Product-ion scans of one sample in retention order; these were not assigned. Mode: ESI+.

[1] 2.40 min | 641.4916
m/e Int.
81.0331 0.424
96.0443 0.424
139.0568 0.424
204.9727 0.457
266.1115 0.441
311.1175 0.474
327.9965 0.407
346.9536 0.424
373.9644 0.407
386.3764 0.610
394.1264 0.407
395.3217 0.593
398.0137 0.407
424.0760 0.474
481.1585 0.424
489.6580 0.407
492.1261 0.576
492.9276 0.474
533.8196 0.407
576.9943 0.610
579.5863 0.576
581.9665 0.525
597.9576 0.424
602.0170 1.000
603.0333 0.983
622.0308 0.508
627.8505 0.542
630.9989 0.474

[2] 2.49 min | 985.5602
m/e Int.
138.0455 0.029
155.1144 0.028
171.1504 0.030
189.0670 0.029
204.0764 0.053
229.1996 0.047
251.0605 0.043
252.1073 0.028
265.0845 0.046
339.1776 0.030
464.2525 0.056
473.1360 0.024
493.2804 1.000
494.2851 0.308
495.2939 0.135
569.9788 0.026
575.7278 0.026
578.3158 0.028
585.0856 0.026
622.0294 0.037
630.3298 0.040
647.9297 0.034
739.4053 0.025
740.0903 0.026
751.3679 0.028
805.0561 0.025
844.5427 0.025
985.5611 0.028

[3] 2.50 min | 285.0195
m/e Int.
85.1024 0.082
92.0493 0.248
108.0423 0.167
131.0511 0.079
135.1191 0.085
141.9590 0.053
149.1299 0.057
152.0492 0.088
156.0095 1.000
157.0147 0.094
158.0136 0.076
165.0138 0.069
172.1064 0.091
197.0745 0.072
204.1199 0.107
224.0253 0.063
236.9894 0.050
240.0723 0.120
257.9433 0.072
258.9231 0.091
265.2504 0.135
278.9389 0.072
283.1656 0.053
285.0194 0.371

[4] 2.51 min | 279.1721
m/e Int.
102.1094 0.071
113.0215 0.062
120.0807 1.000
121.0805 0.203
121.1021 0.073
124.0859 0.079
129.0529 0.068
130.0097 0.088
150.0632 0.056
152.0316 0.073
167.0932 0.045
168.9265 0.082
177.0471 0.045
180.0208 0.099
181.0234 0.056
181.0380 0.071
201.0383 0.054
222.0302 0.071
224.9311 0.045
246.9272 0.071
252.8869 0.051
252.9208 0.065
253.9394 0.071
261.1190 0.085
279.1712 0.268

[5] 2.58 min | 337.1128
m/e Int.
95.0577 0.667
159.0958 1.000
160.1034 0.467
164.0416 0.711
173.1206 0.467
177.0020 0.467
193.0765 0.556
199.0889 0.445
204.9337 0.600
205.0979 0.689
207.0565 0.511
212.9219 0.489
221.1434 0.756
244.0181 0.534
270.1447 0.489
273.0251 0.622
275.9601 0.356
297.1024 0.511
300.1808 0.622
304.9708 0.422
305.1010 0.445
323.0830 0.534
325.1931 0.378
328.7447 0.578
329.9894 0.511
333.2001 0.667
334.0381 0.667
335.1664 0.422

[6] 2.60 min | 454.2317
m/e Int.
88.1101 0.111
99.9879 0.120
116.0661 0.124
144.1042 0.116
147.0431 0.654
155.1177 0.213
163.0383 0.635
167.0147 0.156
201.8522 0.187
204.1020 0.347
205.1114 0.236
219.1055 0.213
220.0945 1.000
227.1400 0.124
237.1229 0.218
275.1688 0.200
291.1866 0.111
292.2053 0.476
293.2117 0.156
308.1961 0.555
309.1475 0.111
324.0434 0.116
351.0521 0.164
354.6509 0.124
370.8535 0.129
375.1370 0.124
437.2003 0.267
438.2077 0.120

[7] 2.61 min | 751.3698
m/e Int.
126.0509 0.206
138.0539 0.472
168.0623 0.239
181.0969 0.060
186.0759 0.177
191.0189 0.076
199.1093 0.078
199.1746 0.080
204.0855 0.437
205.0899 0.113
234.1123 0.062
284.1250 0.076
294.1857 0.107
312.1977 0.087
366.1373 1.000
367.1384 0.151
367.1708 0.068
510.2625 0.097
528.2670 0.072
536.7317 0.080
545.2982 0.314
557.8344 0.066
569.2119 0.072
581.9999 0.064
622.0167 0.064
670.8421 0.212
685.2150 0.064
751.3716 0.169

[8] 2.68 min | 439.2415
m/e Int.
119.0495 0.084
129.1376 0.044
146.9154 0.023
147.0435 0.779
148.0477 0.103
172.1416 0.040
196.1131 0.033
201.0587 0.021
203.1189 0.062
204.1025 0.638
205.1071 0.074
221.1293 0.083
222.1351 0.032
274.1953 0.073
275.1765 0.197
292.1152 0.022
292.2027 1.000
293.1624 0.022
293.2060 0.206
294.2108 0.028
301.0037 0.020
304.0579 0.022
318.1795 0.031
403.1545 0.027
417.0107 0.030
421.2135 0.050
428.5159 0.028
439.2412 0.397

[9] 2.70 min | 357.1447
m/e Int.
86.0971 0.045
116.0708 0.122
120.0810 0.060
128.0448 0.047
144.0473 0.062
157.0746 0.047
157.1386 0.038
172.0917 0.047
174.0521 0.040
186.1471 0.047
227.0865 0.082
235.0367 0.051
237.1098 0.067
249.9462 0.062
253.1331 0.058
254.1419 0.047
258.2133 0.049
259.1364 0.069
266.0299 0.045
283.0665 0.038
301.0294 0.051
301.1208 0.045
321.9694 0.045
331.1672 0.049
333.1234 0.045
335.0606 0.045
340.2448 0.045
357.1460 1.000

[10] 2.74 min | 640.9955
m/e Int.
127.0274 0.166
140.0669 0.185
146.0603 0.153
152.0751 0.198
153.9919 0.204
186.0250 0.185
186.0804 0.153
201.0653 0.204
205.9791 0.159
214.1451 0.166
247.9345 0.268
274.1454 0.217
287.9607 0.159
341.1736 0.185
346.7162 0.191
361.1477 0.153
426.8600 0.191
427.2683 0.178
512.5701 0.172
550.2995 0.178
602.0157 0.624
603.0251 0.287
621.3156 0.198
621.8477 0.185
622.0355 0.261
638.1486 0.159
639.3318 0.191
641.0009 1.000

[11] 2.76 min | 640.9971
m/e Int.
166.0527 0.510
187.1034 0.667
191.0764 0.667
218.1177 0.608
234.0234 0.608
263.1333 0.549
272.1129 0.686
359.0177 0.549
372.0415 0.529
373.9604 0.725
394.9850 0.569
407.1731 0.510
409.8254 0.510
414.0285 0.569
421.4664 0.627
472.8376 0.588
518.9937 0.549
524.1739 0.627
562.0120 0.569
578.1231 0.569
582.0240 0.667
602.0021 1.000
602.0421 0.824
603.0427 0.588
621.3314 0.549
621.9605 0.608
637.9956 0.549
638.2702 0.647

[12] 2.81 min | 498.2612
m/e Int.
84.0823 0.064
136.0789 0.075
137.0487 0.093
140.9855 0.075
145.0289 0.128
147.0422 0.070
158.9344 0.113
173.0851 0.070
176.0912 0.078
177.0541 1.000
234.1100 0.313
237.0078 0.075
240.8974 0.084
241.9207 0.084
249.0494 0.116
264.0777 0.072
304.1942 0.081
305.1895 0.116
322.2099 0.319
364.0958 0.067
368.1400 0.078
379.1031 0.070
381.0262 0.070
387.0078 0.070
454.8924 0.087
484.2373 0.067
496.5796 0.072
498.2646 0.702

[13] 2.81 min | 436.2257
m/e Int.
119.0484 0.147
146.0322 0.043
147.0442 1.000
148.0450 0.100
159.9301 0.027
172.1519 0.028
203.1181 0.037
204.1019 0.702
205.1085 0.047
218.1155 0.046
221.1303 0.129
254.9402 0.028
274.1913 0.089
275.1787 0.168
276.1752 0.050
292.2028 0.686
293.1803 0.027
293.2042 0.048
318.1625 0.025
318.1863 0.045
337.2028 0.029
348.0855 0.025
348.1172 0.059
349.1079 0.034
367.1617 0.029
419.1945 0.064
421.2078 0.048
436.2242 0.164

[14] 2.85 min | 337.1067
m/e Int.
76.0407 0.090
81.0294 0.060
109.1051 0.080
149.0942 0.067
152.0617 0.073
161.0943 0.077
164.0846 0.080
177.0611 0.083
181.0616 0.080
185.0081 0.073
189.0432 0.067
193.1270 0.057
207.0464 0.087
212.1316 0.067
223.9844 0.067
227.0895 0.060
230.8674 0.060
234.1673 0.103
253.0561 0.063
253.9810 0.093
264.0366 0.133
277.0595 0.083
285.0538 0.090
301.1199 0.110
309.0349 0.070
310.9456 0.097
315.0967 0.117
337.1048 1.000

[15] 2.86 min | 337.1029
m/e Int.
97.0270 0.042
117.0322 0.052
123.0765 0.057
137.9017 0.040
151.0372 0.104
159.1104 0.072
172.9459 0.044
179.0628 0.054
181.9492 0.054
193.1565 0.067
216.1095 0.047
225.1168 0.042
241.1052 0.057
255.1201 0.057
259.1202 0.049
272.1616 0.074
276.1272 0.069
277.0661 0.040
278.1377 0.042
283.0803 0.047
314.0677 0.040
326.2413 0.052
331.2231 0.096
337.1056 1.000

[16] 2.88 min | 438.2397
m/e Int.
75.0419 0.061
110.0683 0.050
147.0451 0.436
155.1237 0.046
167.1084 0.054
183.9594 0.046
204.0998 0.339
229.1485 0.055
274.1939 0.093
275.1738 0.170
276.1812 0.057
289.9451 0.050
292.2014 0.259
293.0889 0.070
305.1451 0.052
344.1608 0.046
355.0842 0.062
360.0155 0.054
375.1154 0.055
377.4332 0.066
380.6697 0.050
391.1677 0.052
396.4562 0.046
411.9391 0.045
421.2184 0.059
422.2212 0.052
436.2889 0.071
438.2411 1.000

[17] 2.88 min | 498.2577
m/e Int.
107.0506 0.038
117.0331 0.046
123.0796 0.038
136.0725 0.067
140.0637 0.044
145.0276 0.441
149.0601 0.046
158.9274 0.039
168.0304 0.036
177.0555 0.795
181.0546 0.051
206.9836 0.035
215.0225 0.036
227.0581 0.044
234.1133 0.299
236.1214 0.039
249.1315 0.038
301.1163 0.073
305.1935 0.128
322.2137 0.483
323.0908 0.061
323.2164 0.142
335.1822 0.038
366.9180 0.051
439.2578 0.048
481.2364 0.045
486.7375 0.048
498.2592 1.000

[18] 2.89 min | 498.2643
m/e Int.
117.0314 0.071
121.0658 0.030
141.0919 0.026
145.0284 0.208
147.0378 0.058
147.1127 0.028
177.0538 0.394
178.0587 0.055
194.1234 0.029
215.1011 0.025
233.0933 0.030
234.1129 0.294
235.1183 0.084
247.8215 0.029
251.1428 0.040
301.1207 0.029
304.1955 0.060
305.1842 0.113
322.2131 0.254
323.2134 0.093
372.6740 0.028
426.1294 0.026
431.1543 0.035
482.2307 0.035
487.6929 0.042
491.1933 0.026
496.2939 0.031
498.2592 1.000

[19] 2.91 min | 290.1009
m/e Int.
108.0745 0.035
115.0570 0.168
116.0703 0.055
133.0653 0.065
146.0549 0.041
146.9709 0.057
147.0408 0.160
161.0676 0.065
171.0437 0.037
186.0916 0.035
189.0121 0.070
189.0557 1.000
190.0612 0.096
198.9336 0.035
209.0520 0.045
228.1728 0.039
246.1160 0.039
248.0414 0.076
250.9452 0.035
263.9242 0.041
265.0508 0.033
266.9450 0.065
271.1312 0.049
273.1429 0.055
282.0275 0.041

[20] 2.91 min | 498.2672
m/e Int.
99.9881 0.074
110.0695 0.086
140.0743 0.107
145.0294 0.458
177.0544 1.000
178.0578 0.153
201.0081 0.061
205.0684 0.069
205.0901 0.066
233.1325 0.089
234.1119 0.288
251.1372 0.104
255.0402 0.061
265.9407 0.071
281.7125 0.094
292.2015 0.074
302.0993 0.081
305.1808 0.115
322.2171 0.298
323.2187 0.204
330.2147 0.089
335.1840 0.061
348.3561 0.086
376.0799 0.086
397.2319 0.086
495.1947 0.084
495.2701 0.069
496.2347 0.064

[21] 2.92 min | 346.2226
m/e Int.
85.0274 0.079
119.0880 0.076
121.1035 0.088
157.1210 0.066
168.9868 0.063
175.0372 0.063
185.1180 0.110
187.1121 0.069
189.0565 0.095
196.0949 0.063
196.1243 0.073
197.0984 0.063
203.1268 0.208
209.0900 0.069
240.0316 0.095
245.0463 0.073
249.0230 0.091
250.0596 0.069
258.9196 0.085
269.1357 0.069
271.0875 0.091
278.8573 0.079
279.0875 0.063
284.9342 0.085
290.0248 0.095
303.0384 0.076
344.2067 0.076
346.2239 1.000

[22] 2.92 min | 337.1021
m/e Int.
81.0695 0.097
112.0855 0.080
120.0753 0.066
135.9976 0.063
146.0584 0.103
155.0733 0.052
183.1238 0.057
185.0952 0.046
189.1205 0.069
192.0652 0.080
208.0611 0.046
214.1081 0.046
245.0020 0.095
255.1159 0.072
269.1462 0.057
270.9129 0.052
273.0460 0.072
275.0809 0.054
278.2140 0.052
317.2230 0.095
319.1859 0.080
320.1117 0.063
321.1869 0.080
330.9234 0.046
337.1042 1.000

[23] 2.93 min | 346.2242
m/e Int.
85.0305 0.054
108.0418 0.050
116.0702 0.046
131.9707 0.050
139.1097 0.091
154.0080 0.050
163.0921 0.073
176.0573 0.054
185.1237 0.073
186.0797 0.050
189.0270 0.067
203.1294 0.094
208.0076 0.075
213.1134 0.083
215.0999 0.054
259.8238 0.056
265.0622 0.048
265.1543 0.075
287.1080 0.048
288.9025 0.050
299.7309 0.052
305.2397 0.046
314.1950 0.058
323.1426 0.060
329.1589 0.062
341.8163 0.058
344.2443 0.069
346.2236 1.000

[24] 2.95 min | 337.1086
m/e Int.
97.0283 0.058
129.1097 0.055
138.0376 0.044
141.1087 0.071
142.0786 0.058
145.0257 0.060
146.0057 0.052
167.0355 0.058
170.0975 0.093
170.9297 0.071
177.0549 0.058
183.0819 0.058
215.0212 0.069
222.0379 0.082
245.0404 0.063
245.0680 0.047
249.1247 0.058
263.9165 0.044
279.2147 0.060
285.0614 0.058
289.1226 0.049
291.7025 0.058
307.1953 0.052
308.9577 0.069
316.0656 0.049
317.1730 0.055
331.2082 0.115
337.1078 1.000

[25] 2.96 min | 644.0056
m/e Int.
157.1016 0.022
183.0319 0.023
195.1001 0.027
218.0839 0.025
229.1546 0.025
230.1581 0.023
233.0028 0.020
235.1430 0.027
292.0305 0.020
343.2369 0.021
391.2531 0.029
401.1539 0.020
413.2063 0.023
427.0766 0.027
447.9288 0.029
497.4485 0.022
504.0851 0.022
531.5735 0.025
534.6434 0.022
541.6337 0.022
549.8718 0.025
577.1775 0.027
602.0274 0.057
622.0328 0.022
622.8449 0.022
640.9963 0.128
641.5127 0.056
644.0121 1.000

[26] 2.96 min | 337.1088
m/e Int.
95.0843 0.946
141.9881 0.595
146.0672 0.946
155.0824 0.568
181.0687 0.730
189.0665 0.892
192.0582 0.649
215.1018 0.513
228.0630 0.595
243.0494 0.730
243.8783 0.757
264.9352 0.487
265.1331 0.568
270.9154 0.946
274.1417 0.811
284.1045 0.513
286.8880 0.622
289.1511 0.865
293.0178 0.622
293.9086 0.513
295.1682 0.568
297.1855 0.622
314.9971 0.595
316.0633 0.649
321.2045 0.865
326.8889 0.865
331.2127 0.784
335.1828 1.000

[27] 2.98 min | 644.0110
m/e Int.
127.0751 0.047
201.1237 0.058
221.8516 0.047
229.0124 0.048
238.9745 0.044
321.0466 0.047
344.1331 0.045
406.1035 0.061
454.0514 0.041
468.2162 0.048
501.9351 0.052
502.1764 0.042
509.0657 0.045
513.0718 0.042
547.9355 0.045
555.1821 0.055
560.1324 0.041
573.0002 0.053
597.9980 0.041
602.0227 0.079
608.7709 0.050
619.3371 0.047
623.2744 0.044
628.7634 0.048
641.0063 0.233
641.5049 0.111
642.2944 0.044
644.0108 1.000

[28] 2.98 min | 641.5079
m/e Int.
116.0513 0.567
137.0598 0.467
156.0730 0.500
167.0826 0.483
173.0571 0.617
175.0515 0.533
183.1525 0.717
185.0772 0.717
209.0856 0.567
212.0914 0.550
215.1369 0.767
216.1382 0.583
216.2573 0.517
222.1196 0.467
241.1341 0.583
296.0570 0.500
301.1193 0.467
311.1800 0.517
332.9248 0.467
383.2292 0.650
391.4088 0.733
410.5011 0.533
450.2795 0.533
534.5256 0.483
548.3185 0.517
602.0255 0.950
638.3806 0.533
639.3887 1.000

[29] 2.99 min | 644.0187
m/e Int.
120.0815 0.023
151.1026 0.022
156.0854 0.023
189.1016 0.024
229.1575 0.063
245.1440 0.024
271.0801 0.023
287.9518 0.024
290.0167 0.026
343.0762 0.029
348.1349 0.034
398.1902 0.025
501.8115 0.024
514.4560 0.030
517.0129 0.023
521.9714 0.024
532.6725 0.024
534.6700 0.034
556.0255 0.025
566.1285 0.028
581.0184 0.024
600.0946 0.031
602.0223 0.130
615.5660 0.024
630.0602 0.028
641.0057 0.272
641.5108 0.068
644.0112 1.000

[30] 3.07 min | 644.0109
m/e Int.
86.0942 0.057
91.0348 0.057
185.1091 0.057
195.0648 0.098
229.1383 0.069
229.1626 0.069
250.0219 0.086
298.1027 0.076
301.1258 0.072
370.0596 0.067
389.1187 0.074
411.0968 0.069
414.0231 0.064
440.3564 0.079
460.7767 0.060
468.6920 0.064
479.9975 0.069
511.2930 0.076
517.0751 0.060
562.9234 0.072
566.3098 0.093
584.6364 0.076
602.0193 0.100
624.3588 0.081
640.3044 0.060
640.6422 0.062
641.0010 0.255
644.0134 1.000

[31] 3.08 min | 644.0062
m/e Int.
138.9197 0.029
151.0387 0.033
174.0589 0.036
204.0861 0.072
231.1420 0.036
295.1409 0.035
308.9886 0.029
326.0303 0.027
352.1076 0.027
370.9502 0.028
382.0518 0.033
459.1744 0.028
474.1131 0.033
475.9938 0.027
522.1475 0.030
569.7214 0.030
580.0928 0.029
602.0216 0.144
621.9090 0.039
622.0338 0.052
640.9046 0.030
641.0104 0.139
641.3946 0.067
641.4720 0.033
641.8783 0.032
642.0214 0.048
642.3328 0.047
644.0087 1.000

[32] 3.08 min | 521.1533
m/e Int.
97.0263 0.030
117.0314 0.064
145.0273 0.279
146.0376 0.030
173.0883 0.030
177.0550 1.000
178.0583 0.102
208.0571 0.029
214.0293 0.026
238.1202 0.027
248.1281 0.042
254.0625 0.029
259.0061 0.026
283.2406 0.032
304.1135 0.027
325.1436 0.026
345.1118 0.150
353.0960 0.027
358.3156 0.036
401.2499 0.026
404.9845 0.033
408.2372 0.036
441.2035 0.033
444.2493 0.028
446.1462 0.031
462.0467 0.032
493.0448 0.027
521.1549 0.131

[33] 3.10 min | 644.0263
m/e Int.
85.0322 0.264
188.1463 0.202
201.1264 0.202
240.0842 0.202
256.0911 0.186
293.0866 0.271
309.9560 0.202
324.0955 0.194
341.7994 0.341
348.8944 0.225
351.9703 0.186
380.0834 0.225
400.8499 0.194
429.0960 0.194
440.0802 0.202
451.9253 0.271
480.5387 0.217
491.1325 0.186
514.2862 0.194
537.1492 0.240
537.3272 0.295
548.0723 0.271
559.6579 0.209
561.0146 0.217
602.0302 0.930
625.6920 0.202
641.0079 1.000
642.0089 0.225

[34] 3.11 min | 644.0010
m/e Int.
157.0794 0.355
161.1319 0.311
167.1162 0.278
183.1134 0.278
266.1504 0.344
285.9492 0.278
286.1465 0.333
294.9698 0.278
314.0500 0.378
374.9554 0.378
394.9595 0.289
413.4634 0.333
418.1497 0.344
428.2028 0.278
438.2484 0.344
477.3874 0.311
478.1159 0.533
533.2128 0.533
540.0103 0.522
573.1211 0.367
582.0200 0.533
597.9695 0.355
602.0192 0.934
622.0373 0.411
637.9669 0.500
641.0016 1.000
641.7459 0.289
642.2640 0.556

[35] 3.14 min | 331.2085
m/e Int.
81.0341 0.079
102.0546 0.076
115.0540 0.083
128.0522 0.113
145.0163 0.106
156.1528 0.136
162.0260 0.079
162.0470 0.096
171.0403 0.079
197.1086 0.156
197.1466 0.083
198.0917 0.076
216.0521 0.083
232.9553 0.079
245.1605 0.086
250.0496 0.079
252.0399 0.099
253.8884 0.083
262.8675 0.116
272.9736 0.113
276.1005 0.086
285.0786 0.076
293.8784 0.119
299.1334 0.083
309.9067 0.076
324.1521 0.109
329.1870 0.103
331.2098 1.000

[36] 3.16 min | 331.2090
m/e Int.
93.0697 0.094
101.0215 0.061
127.1058 0.071
137.0966 0.094
149.0606 0.100
156.0803 0.110
172.0380 0.068
175.0341 0.097
187.0927 0.055
188.9367 0.084
191.0793 0.123
204.0855 0.068
209.0920 0.058
212.0994 0.094
215.1157 0.129
239.1784 0.077
246.9598 0.061
247.0699 0.061
261.1070 0.087
265.1972 0.065
288.9974 0.055
291.2227 0.074
293.1124 0.074
297.1316 0.094
300.1466 0.081
301.1168 0.126
329.1668 0.058
331.2081 1.000

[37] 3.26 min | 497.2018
m/e Int.
115.0510 0.107
140.0393 0.080
147.0380 0.153
147.0621 0.078
164.0739 0.080
176.0352 0.086
185.0329 0.086
189.0558 1.000
190.0584 0.172
216.1119 0.089
233.0277 0.080
234.1988 0.080
254.0609 0.094
258.1241 0.131
275.1475 0.204
291.1456 0.113
292.1210 0.113
293.1294 0.091
309.1610 0.078
369.0333 0.078
385.7209 0.078
416.2892 0.086
463.1952 0.378
465.5023 0.080
478.2478 0.105
479.2041 0.113
494.2795 0.201
494.7809 0.193

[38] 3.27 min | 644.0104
m/e Int.
85.0275 0.030
130.0673 0.031
185.1306 0.041
217.1180 0.035
352.1762 0.030
361.0989 0.030
376.8919 0.039
411.2672 0.031
415.9739 0.042
444.1623 0.031
451.2698 0.030
486.0777 0.031
488.6634 0.038
564.9163 0.035
602.0215 0.064
602.1148 0.039
603.1594 0.030
617.9890 0.033
624.9859 0.034
640.5018 0.031
641.0081 0.183
641.3301 0.036
641.4879 0.050
641.9946 0.039
642.2401 0.040
642.2787 0.111
642.3708 0.058
644.0118 1.000

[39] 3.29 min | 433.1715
m/e Int.
125.9899 0.065
127.0392 0.067
132.1096 0.082
136.9252 0.059
142.9662 0.073
169.0695 0.059
174.1254 0.070
177.0584 0.079
201.0226 0.062
216.9751 0.073
241.0838 0.062
257.1235 0.088
260.0306 0.062
261.1122 0.070
330.0427 0.073
350.9708 0.076
351.0863 0.120
355.1674 0.076
372.0353 0.065
376.0238 0.062
385.9182 0.065
411.0599 0.067
412.0200 0.065
414.2764 0.070
418.7350 0.065
423.2645 0.062
428.9403 0.067
433.1745 1.000

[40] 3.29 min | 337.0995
m/e Int.
120.0818 0.558
122.0242 0.628
147.0442 0.372
165.9387 0.651
173.1258 0.418
189.0513 0.488
190.0910 0.581
201.1241 0.511
203.1488 0.442
204.1232 0.674
209.1089 0.511
246.1561 0.442
250.1213 0.488
258.1657 0.628
260.2074 0.605
291.1225 0.465
293.0008 0.442
297.0405 0.791
297.0750 0.721
299.7162 0.651
303.2269 0.558
313.9148 0.558
318.0051 0.465
318.1820 0.395
318.9574 0.511
324.0501 1.000
332.9636 0.721
335.1842 0.674

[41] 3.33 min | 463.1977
m/e Int.
86.0983 0.040
115.0541 0.037
132.0832 0.021
133.0658 0.092
143.0486 0.044
147.0435 0.052
149.0814 0.023
161.0592 0.088
171.0412 0.069
189.0547 1.000
190.0579 0.094
208.1090 0.028
258.1231 0.092
260.1410 0.022
275.1063 0.031
275.1523 0.608
276.1480 0.084
277.1609 0.119
278.1780 0.035
299.1388 0.052
461.1861 0.022
463.1967 0.439

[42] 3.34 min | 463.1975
m/e Int.
115.0545 0.064
133.0658 0.082
143.0488 0.034
147.0470 0.037
161.0606 0.123
162.0663 0.031
171.0449 0.130
189.0551 1.000
190.0571 0.114
208.1139 0.026
246.1209 0.021
258.1252 0.166
259.1259 0.037
260.1315 0.024
275.1495 0.808
276.1529 0.170
277.1664 0.142
299.1416 0.021
461.1843 0.027
463.1974 0.479

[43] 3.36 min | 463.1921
m/e Int.
115.0525 0.043
133.0648 0.055
143.0488 0.038
144.0570 0.015
147.0432 0.034
149.0731 0.014
161.0603 0.056
171.0443 0.077
172.0446 0.021
189.0546 0.568
190.0577 0.099
191.0817 0.018
192.0619 0.012
240.1132 0.012
257.1371 0.015
258.1243 0.126
259.1175 0.012
260.1401 0.019
275.1501 0.453
276.1534 0.088
277.1685 0.085
448.1664 0.013
463.1867 1.000

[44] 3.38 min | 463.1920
m/e Int.
115.0540 0.073
116.0579 0.022
119.0476 0.028
133.0638 0.050
143.0502 0.045
147.0452 0.059
161.0606 0.096
171.0455 0.077
189.0197 0.024
189.0549 0.946
190.0572 0.100
191.0805 0.030
193.0971 0.026
208.1049 0.025
258.1226 0.201
259.1278 0.034
275.1500 0.688
276.1495 0.150
277.1656 0.100
299.1455 0.020
463.1890 1.000

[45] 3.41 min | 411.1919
m/e Int.
89.1043 0.023
117.0337 0.045
119.0471 0.038
145.0288 0.284
146.0337 0.043
147.0448 0.353
148.0472 0.034
149.0618 0.025
177.0550 1.000
178.0591 0.163
203.8795 0.020
235.1441 0.349
236.1479 0.089
248.1296 0.021
261.1234 0.050
265.1560 0.403
266.1562 0.072
291.1265 0.044
373.1093 0.025
411.1930 0.514

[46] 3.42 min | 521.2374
m/e Int.
85.0314 0.058
115.0573 0.133
115.0911 0.076
133.0694 0.062
143.0516 0.062
147.0433 0.113
161.0599 0.205
171.0454 0.062
189.0538 1.000
190.0584 0.259
258.1255 0.263
259.1482 0.105
275.1512 0.136
276.1540 0.060
298.1581 0.115
301.0113 0.078
317.1262 0.078
333.1915 0.156
334.1812 0.103
335.1716 0.111
366.7012 0.066
463.2003 0.197
485.2081 0.060
490.2572 0.060
499.0892 0.060
516.0325 0.070
519.2576 0.080
521.2382 0.552

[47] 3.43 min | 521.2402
m/e Int.
108.0785 0.040
115.0545 0.107
143.0489 0.113
147.0394 0.046
161.0613 0.114
171.0420 0.132
172.0520 0.052
177.0496 0.046
189.0557 0.891
190.0610 0.162
201.1000 0.043
258.0594 0.051
258.1252 0.157
259.1257 0.076
275.1529 0.184
276.1610 0.041
298.1575 0.052
315.1866 0.127
316.1861 0.046
333.1966 0.110
346.6801 0.065
463.1987 0.208
464.2034 0.056
465.2007 0.048
503.2253 0.096
504.2295 0.062
519.2172 0.076
521.2401 1.000

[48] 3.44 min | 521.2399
m/e Int.
115.0525 0.089
133.0668 0.072
143.0484 0.047
147.0435 0.069
161.0601 0.114
171.0459 0.101
189.0186 0.022
189.0544 0.979
190.0564 0.101
191.0848 0.024
192.0681 0.036
204.1139 0.027
232.2736 0.022
257.1399 0.024
258.1246 0.122
275.1501 0.210
276.1518 0.103
298.1520 0.030
315.1789 0.033
316.1640 0.028
333.1917 0.092
334.1967 0.040
335.1654 0.062
463.1405 0.042
463.2014 0.206
464.2047 0.073
503.2220 0.031
521.2397 1.000

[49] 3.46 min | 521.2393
m/e Int.
108.0810 0.090
115.0581 0.045
133.0662 0.077
143.0494 0.065
147.0433 0.083
147.0924 0.059
161.0579 0.140
171.0466 0.075
187.0804 0.029
189.0544 1.000
190.0552 0.114
192.0647 0.033
200.9871 0.033
235.9316 0.027
240.1201 0.040
258.1227 0.228
275.1506 0.335
276.1533 0.063
298.1221 0.031
298.1577 0.077
315.1841 0.091
333.1965 0.084
463.1972 0.159
464.2009 0.119
497.1537 0.029
503.2305 0.072
515.1495 0.028
521.2379 0.697

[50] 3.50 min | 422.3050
m/e Int.
91.0503 0.080
92.0287 0.083
95.0624 0.086
95.0914 0.077
112.0854 0.222
113.0707 0.086
122.0861 0.086
152.9827 0.104
156.9670 0.071
181.0403 0.074
212.9089 0.077
218.1046 0.101
230.0955 0.074
249.0021 0.086
249.9319 0.077
251.0789 0.112
269.1292 0.080
272.0626 0.092
317.2141 0.089
341.1959 0.080
345.2095 0.074
358.0356 0.107
366.0209 0.098
388.4691 0.074
405.2710 0.216
406.2731 0.074
420.2213 0.074
422.3004 1.000

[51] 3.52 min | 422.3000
m/e Int.
95.0614 0.127
112.0893 0.063
114.0898 0.069
120.0814 0.074
133.0891 0.140
147.0445 0.114
153.0448 0.074
163.1093 0.058
175.0041 0.081
182.9792 0.074
189.0508 0.104
208.0364 0.058
209.0196 0.063
213.0314 0.063
237.0257 0.069
278.0801 0.076
299.1382 0.058
303.1918 0.058
309.1098 0.155
313.1552 0.076
369.9207 0.084
373.0560 0.061
375.0906 0.063
391.0930 0.061
393.2645 0.066
398.3048 0.056
400.4893 0.089
422.3047 1.000

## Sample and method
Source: Homo sapiens
Instrument: impact
Method: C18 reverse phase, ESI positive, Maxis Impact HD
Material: feces
Clinical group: healthy
Time: day 6
Extract: ethanol-water (9:1)
Title: Malawi Legume Study
MassIVE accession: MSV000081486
